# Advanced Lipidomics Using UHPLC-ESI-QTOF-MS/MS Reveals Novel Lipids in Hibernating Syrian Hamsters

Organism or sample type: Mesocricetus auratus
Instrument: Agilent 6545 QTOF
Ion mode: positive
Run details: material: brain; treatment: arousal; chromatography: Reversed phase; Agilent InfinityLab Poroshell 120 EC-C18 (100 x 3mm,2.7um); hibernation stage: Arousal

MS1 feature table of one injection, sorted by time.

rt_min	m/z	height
2.13	339.289	5.1e2
2.15	332.964	2.3e3
2.15	238.144	5.8e2
2.17	566.322	2.9e3
2.17	602.392	1.3e3
2.17	592.238	7.3e2
2.17	123.055	5.4e2
2.18	272.295	2.5e3
2.18	652.260	9.9e2
2.18	732.547	9.4e2
2.18	758.204	7.9e2
2.18	458.347	7.6e2
2.18	482.324	6.9e2
2.18	107.071	5.2e2
2.18	459.348	4.9e2
2.20	236.128	1.6e3
2.20	666.433	8.1e2
2.20	342.300	7.7e2
2.20	318.300	6.5e2
2.20	264.159	5.6e2
2.22	688.520	1.3e3
2.23	324.228	8.1e2
2.25	454.347	2.2e3
2.25	628.259	8.5e2
2.25	734.203	8.4e2
2.25	644.232	6.2e2
2.25	414.321	5.8e2
2.27	644.494	1.8e3
2.27	210.197	5.3e2
2.28	521.183	2.5e3
2.28	282.051	1.2e3
2.28	207.032	1.1e3
2.30	167.055	3.0e3
2.30	281.051	2.9e3
2.30	480.157	1.9e3
2.30	485.112	1.4e3
2.30	355.070	7.9e2
2.30	574.313	5.4e2
2.32	478.292	2.3e3
2.32	433.317	2.3e3
2.32	263.081	5.5e2
2.32	180.978	5.5e2
2.32	493.292	4.9e2
2.33	491.370	2.3e3
2.33	459.344	1.0e3
2.33	444.401	6.5e2
2.37	508.338	6.4e2
2.37	338.254	6.2e2
2.38	407.255	1.3e3
2.40	368.315	1.3e3
2.40	554.392	1.1e3
2.42	518.321	2.8e3
2.42	373.212	2.2e3
2.42	351.229	1.8e3
2.42	346.274	1.7e3
2.42	413.204	1.5e3
2.42	455.214	1.4e3
2.42	561.159	9.9e2
2.42	459.378	9.7e2
2.42	367.200	8.4e2
2.42	479.174	8.4e2
2.42	493.169	6.4e2
2.42	495.207	5.5e2
2.42	499.175	5.3e2
2.42	427.389	4.8e2
2.43	504.310	5.3e2
2.45	317.247	9.7e2
2.50	469.393	1.3e3
2.50	301.224	5.2e2
2.52	454.293	3.6e3
2.52	298.274	2.1e3
2.52	546.355	1.5e3
2.52	282.279	1.1e3
2.52	399.358	8.9e2
2.52	356.327	7.1e2
2.52	476.275	6.8e2
2.53	300.289	2.6e3
2.53	342.336	7.3e2
2.53	337.197	4.9e2
2.55	570.355	2.3e3
2.55	533.234	4.8e2
2.57	208.133	9.8e2
2.57	157.140	6.4e2
2.57	379.238	5.6e2
2.57	594.376	5.0e2
2.57	435.378	4.9e2
2.58	412.390	2.1e3
2.58	349.211	2.0e3
2.58	429.289	1.2e3
2.58	322.273	1.1e3
2.58	389.204	9.3e2
2.58	415.274	7.9e2
2.58	419.275	7.5e2
2.58	327.227	6.0e2
2.58	301.221	5.7e2
2.58	343.195	5.6e2
2.58	543.344	4.9e2
2.60	600.324	3.2e3
2.60	544.338	3.1e3
2.60	580.408	2.3e3
2.60	428.373	1.9e3
2.60	395.304	1.7e3
2.60	409.320	1.6e3
2.60	443.305	1.5e3
2.60	504.309	1.4e3
2.60	431.214	1.3e3
2.60	423.337	1.2e3
2.60	457.321	1.1e3
2.60	371.101	1.0e3
2.60	560.310	7.8e2
2.60	456.286	7.3e2
2.60	433.189	6.9e2
2.60	686.263	5.8e2
2.60	226.181	5.4e2
2.60	478.329	5.0e2
2.62	380.337	2.0e3
2.62	437.353	6.1e2
2.63	363.311	9.1e2
2.63	671.201	5.1e2
2.65	528.308	3.9e3
2.65	550.289	9.1e2
2.65	572.271	4.8e2
2.67	341.208	8.5e2
2.68	410.373	3.0e3
2.68	316.321	1.5e3
2.68	352.320	1.3e3
2.68	302.305	1.3e3
2.68	524.272	1.1e3
2.68	339.289	5.8e2
2.68	342.265	5.5e2
2.68	103.955	5.0e2
2.70	498.257	2.1e3
2.70	502.290	2.0e3
2.70	368.352	1.7e3
2.70	319.284	1.2e3
2.70	336.311	1.1e3
2.70	114.110	6.0e2
2.70	546.358	5.5e2
2.72	372.289	1.1e3
2.72	436.280	6.3e2
2.72	431.347	5.5e2
2.73	316.234	1.0e3
2.73	163.039	5.0e2
2.73	589.327	4.8e2
2.75	530.324	3.4e3
2.75	552.306	1.1e3
2.77	626.339	1.8e3
2.77	275.257	1.8e3
2.77	470.385	5.2e2
2.77	297.242	5.1e2
2.78	580.408	4.2e3
2.78	504.309	1.2e3
2.78	370.271	8.3e2
2.78	409.272	5.7e2
2.80	324.289	1.0e3
2.80	382.343	1.0e3
2.80	325.229	5.8e2
2.82	572.371	3.2e3
2.82	273.228	5.3e2
2.83	610.336	7.6e2
2.83	499.409	5.1e2
2.85	606.275	9.8e2
2.85	327.381	7.5e2
2.85	623.317	7.0e2
2.87	524.272	3.9e3
2.87	583.324	2.0e3
2.87	712.219	1.0e3
2.87	462.291	1.0e3
2.87	295.208	5.5e2
2.87	546.254	5.1e2
2.88	566.259	6.4e2
2.92	526.314	3.3e3
2.92	552.306	1.9e3
2.92	510.356	1.6e3
2.92	574.288	8.5e2
2.92	548.295	7.7e2
2.92	570.277	6.4e2
2.93	435.283	1.4e3
2.93	315.253	1.0e3
2.95	776.572	4.9e2
2.97	420.311	4.1e3
2.97	403.284	1.5e3
2.97	371.163	8.7e2
2.97	262.981	8.2e2
2.98	435.333	9.3e2
2.98	188.165	4.9e2
3.00	548.370	1.3e3
3.00	493.385	1.1e3
3.00	305.000	5.4e2
3.00	461.359	4.8e2
3.03	510.355	1.9e3
3.05	409.330	4.1e3
3.05	396.311	1.3e3
3.05	379.283	1.1e3
3.05	285.334	7.6e2
3.05	650.439	6.6e2
3.05	341.290	5.9e2
3.05	431.313	5.8e2
3.07	355.070	3.4e3
3.07	467.384	2.9e3
